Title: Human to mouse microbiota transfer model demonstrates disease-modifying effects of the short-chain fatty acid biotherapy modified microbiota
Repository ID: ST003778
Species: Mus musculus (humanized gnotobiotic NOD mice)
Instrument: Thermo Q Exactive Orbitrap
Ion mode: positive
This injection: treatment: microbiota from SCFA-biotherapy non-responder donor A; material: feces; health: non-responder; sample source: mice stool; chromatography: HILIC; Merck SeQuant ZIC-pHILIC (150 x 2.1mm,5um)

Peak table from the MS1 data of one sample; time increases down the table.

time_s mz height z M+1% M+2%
563 233.1133 1.1e6 - - -
564 262.1655 4.9e6 - - -
564 252.1235 3.5e6 - - -
564 162.0765 2.3e6 - - -
564 267.1206 1.8e6 - - -
564 227.1282 1.5e6 - - -
564 215.0688 1.4e6 - - -
564 318.1819 1.2e6 - - -
564 586.3928 1.2e6 - - -
564 338.1429 1.1e6 - - -
564 147.0849 1.1e6 - - -
565 332.1339 2.5e6 - - -
565 241.1550 1.7e6 - - -
565 374.2368 1.2e6 - - -
565 321.1572 1.2e6 - - -
565 251.1395 1.1e6 - - -
565 406.1716 1.0e6 - - -
566 252.1084 2.9e6 - - -
566 403.2558 1.8e6 - - -
566 186.1131 1.7e6 - - -
566 180.1368 1.4e6 - - -
566 166.0504 1.3e6 - - -
566 126.0665 1.1e6 - - -
567 334.0932 3.0e6 - - -
567 313.0901 2.3e6 - - -
567 386.1441 2.0e6 - - -
567 354.2027 1.9e6 - - -
567 364.1383 1.9e6 - - -
567 347.1579 1.9e6 - - -
567 225.0871 1.5e6 - - -
567 233.0922 1.3e6 - - -
567 188.1287 1.1e6 - - -
567 113.0348 1.1e6 - - -
568 187.0719 3.4e6 - - -
568 455.1169 2.2e6 - - -
568 215.1391 2.1e6 - - -
568 396.1920 1.4e6 - - -
568 350.2079 1.0e6 - - -
569 224.1034 2.6e6 - - -
569 259.1126 2.5e6 - - -
569 278.1026 2.2e6 - - -
569 241.0709 1.9e6 - - -
569 169.0500 1.6e6 - - -
569 383.1455 1.1e6 - - -
569 392.1549 1.0e6 - - -
570 309.0965 1.7e6 - - -
570 364.1600 1.6e6 - - -
570 362.1440 1.5e6 - - -
570 291.0868 1.2e6 - - -
570 449.1955 1.1e6 - - -
571 427.1712 1.0e6 - - -
572 385.1399 1.4e6 - - -
572 340.1389 1.3e6 - - -
572 418.1713 1.2e6 - - -
573 213.1238 4.8e6 - - -
573 288.1243 3.0e6 - - -
573 394.1619 2.3e6 - - -
573 315.1051 1.1e6 - - -
573 229.1439 1.1e6 - - -
573 387.1760 4.9e6 - - -
573 112.0395 3.0e6 - - -
573 352.1399 2.1e6 - - -
573 245.1501 1.7e6 - - -
573 404.1549 1.6e6 - - -
573 320.1976 1.3e6 - - -
573 233.0661 1.2e6 - - -
574 229.1551 4.7e6 - - -
574 264.1101 3.6e6 - - -
574 152.0709 3.6e6 - - -
574 205.1188 3.0e6 - - -
574 310.1499 1.9e6 - - -
574 175.0799 1.6e6 - - -
574 225.0764 1.1e6 - - -
575 114.0664 4.4e6 - - -
575 390.1872 1.8e6 - - -
575 248.1645 9.8e5 - - -
576 309.1448 4.3e6 - - -
576 266.1138 1.8e6 - - -
576 350.1441 1.7e6 - - -
576 374.2062 1.2e6 - - -
576 361.1698 1.2e6 - - -
576 153.0661 1.0e6 - - -
577 254.1244 3.3e6 - - -
577 292.1660 1.9e6 - - -
577 238.0711 1.9e6 - - -
577 186.0403 9.8e5 - - -
578 294.1811 2.9e6 - - -
578 327.1539 2.3e6 - - -
578 341.1347 1.9e6 - - -
578 244.0818 1.8e6 - - -
578 268.1547 1.3e6 - - -
578 210.1239 1.2e6 - - -
578 170.0929 9.8e5 - - -
579 436.1840 3.1e6 1 37 -
579 481.3032 1.3e6 - - -
579 296.0749 1.2e6 - - -
580 359.2657 4.9e6 1 21 -
580 235.1085 2.0e6 - - -
581 247.1086 4.5e6 - - -
581 246.1340 4.0e6 - - -
